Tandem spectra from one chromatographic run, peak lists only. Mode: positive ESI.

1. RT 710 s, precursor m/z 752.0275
{"mz_array": [409.267, 525.352, 554.872, 554.376, 438.282, 583.392, 415.933, 689.569, 447.297, 612.413, 496.837, 454.969, 467.306, 186.124, 583.901, 474.317, 496.326, 435.285],
 "intensity_array": [100, 97, 93, 91, 90, 85, 83, 76, 73, 70, 69, 68, 67, 62, 59, 58, 56, 54]}

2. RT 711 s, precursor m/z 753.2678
{"mz_array": [753.267, 554.372, 496.332, 409.770, 525.355, 438.290, 409.265, 583.391, 641.434, 380.246, 429.284, 679.455, 689.566, 467.311, 612.415, 496.833, 525.859, 699.485],
 "intensity_array": [100, 7, 6, 6, 6, 5, 5, 5, 5, 4, 4, 4, 4, 4, 4, 4, 4, 4]}

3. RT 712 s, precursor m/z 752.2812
{"mz_array": [438.292, 554.374, 467.310, 525.351, 409.266, 467.812, 641.430, 583.390, 415.943, 612.414, 670.456, 699.974, 554.877, 496.834, 525.851, 496.328, 612.919, 505.341],
 "intensity_array": [100, 92, 88, 80, 78, 76, 71, 65, 64, 53, 51, 49, 47, 47, 46, 45, 44, 43]}

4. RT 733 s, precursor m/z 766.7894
{"mz_array": [753.521, 753.008, 753.270, 554.373, 496.322, 351.230, 641.422, 493.327, 583.396, 670.452, 563.379, 416.271, 512.667, 532.343, 613.420],
 "intensity_array": [100, 90, 83, 71, 59, 52, 47, 46, 45, 45, 40, 39, 39, 39, 37]}

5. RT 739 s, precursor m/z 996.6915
{"mz_array": [996.691, 467.310, 554.368, 496.329, 496.830, 438.291, 583.393, 699.488, 795.552, 728.497, 995.044, 670.465, 641.428, 186.124, 787.542, 233.176, 307.269, 99.081],
 "intensity_array": [100, 11, 10, 9, 9, 7, 7, 7, 6, 6, 6, 6, 5, 5, 5, 5, 5, 4]}

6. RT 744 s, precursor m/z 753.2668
{"mz_array": [753.266, 467.307, 409.262, 438.285, 496.331, 435.284, 438.792, 554.372, 670.450, 670.947, 583.392, 454.973, 699.495, 175.134, 415.934, 493.343, 447.283, 389.251],
 "intensity_array": [100, 7, 6, 5, 5, 5, 5, 4, 4, 4, 4, 4, 3, 3, 3, 3, 3, 3]}

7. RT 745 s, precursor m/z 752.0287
{"mz_array": [641.439, 467.306, 554.372, 583.392, 496.330, 409.266, 670.964, 438.287, 612.418, 612.933, 409.773, 699.486, 525.343, 583.895, 525.851, 175.134, 641.929, 380.747],
 "intensity_array": [100, 91, 79, 78, 76, 75, 70, 69, 69, 66, 66, 65, 64, 60, 59, 55, 54, 53]}

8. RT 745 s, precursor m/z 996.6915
{"mz_array": [996.691, 99.083, 525.346, 117.091, 612.415, 467.303, 641.941, 670.458, 496.328, 380.241, 307.261, 525.853, 215.145, 612.915, 699.471, 438.287, 670.959, 248.162],
 "intensity_array": [100, 8, 8, 8, 8, 7, 7, 6, 6, 6, 6, 6, 6, 6, 5, 5, 5, 5]}

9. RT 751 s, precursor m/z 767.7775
{"mz_array": [767.777, 525.350, 473.979, 554.378, 753.518, 409.269, 753.259, 380.254, 583.392, 438.282, 753.006, 226.953, 670.966, 758.027, 670.460, 175.133, 737.508, 467.316],
 "intensity_array": [100, 8, 6, 6, 5, 5, 4, 4, 4, 4, 4, 3, 3, 3, 3, 3, 3, 3]}

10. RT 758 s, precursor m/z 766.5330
{"mz_array": [525.352, 753.023, 493.324, 753.775, 641.433, 612.421, 612.918, 670.456, 415.937, 525.852, 101.073, 438.783, 554.376, 438.290, 494.000, 455.306, 699.477, 728.486],
 "intensity_array": [100, 71, 69, 67, 66, 63, 60, 60, 57, 56, 54, 54, 49, 49, 49, 48, 48, 48]}

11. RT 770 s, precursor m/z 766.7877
{"mz_array": [763.845, 763.508, 764.174, 554.373, 496.323, 380.249, 699.976, 415.941, 467.312, 512.681, 438.286, 409.269, 496.830, 612.921, 583.397, 313.199, 670.453, 474.319],
 "intensity_array": [100, 74, 68, 48, 45, 45, 44, 44, 43, 41, 40, 38, 36, 35, 34, 33, 33, 33]}

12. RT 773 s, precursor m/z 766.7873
{"mz_array": [763.838, 438.288, 612.410, 764.513, 764.183, 554.364, 763.499, 496.835, 699.486, 728.507, 583.895, 612.912, 496.327, 758.031, 526.359, 532.030, 454.964, 583.391],
 "intensity_array": [100, 59, 58, 56, 53, 51, 45, 44, 42, 41, 39, 37, 34, 33, 32, 32, 30, 30]}

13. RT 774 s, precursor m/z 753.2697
{"mz_array": [753.266, 409.274, 438.292, 117.095, 670.454, 554.379, 496.330, 496.834, 641.435, 583.391, 438.796, 467.303, 454.966, 728.482, 331.204, 380.245, 551.358, 612.407],
 "intensity_array": [100, 8, 7, 7, 7, 7, 6, 6, 6, 6, 6, 5, 5, 5, 4, 4, 4, 4]}

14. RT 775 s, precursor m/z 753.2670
{"mz_array": [753.269, 467.313, 670.961, 641.439, 454.966, 467.815, 473.979, 554.873, 525.866, 583.896, 357.901, 493.656, 215.143, 554.365, 699.968, 438.301, 496.345],
 "intensity_array": [100, 10, 7, 6, 6, 6, 6, 6, 6, 5, 5, 5, 5, 5, 5, 5, 4]}

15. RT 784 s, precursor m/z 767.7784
{"mz_array": [767.778, 583.385, 554.369, 496.327, 612.920, 583.892, 670.465, 474.313, 473.979, 438.292, 525.856, 554.876, 525.353, 670.956, 409.275, 416.278, 467.308, 435.285],
 "intensity_array": [100, 6, 6, 6, 5, 5, 5, 4, 4, 4, 4, 4, 4, 4, 4, 4, 3, 3]}

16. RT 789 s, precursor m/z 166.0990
{"mz_array": [124.087, 148.086, 125.081, 83.062, 107.062, 123.091, 109.079, 164.121, 166.098, 135.087, 149.074],
 "intensity_array": [100, 15, 14, 13, 12, 11, 10, 8, 7, 6, 5]}

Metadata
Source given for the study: food fermentation metagenome
MS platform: maXis
Preparation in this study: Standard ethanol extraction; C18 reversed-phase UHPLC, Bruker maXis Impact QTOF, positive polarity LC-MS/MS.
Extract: ethanol
Food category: Carbonated_noncitrus_juice_drink
Method: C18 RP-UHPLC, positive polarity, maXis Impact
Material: Jarritos Mango Flavor
Title: GFOP - Food - Plate18 fermentedLQ
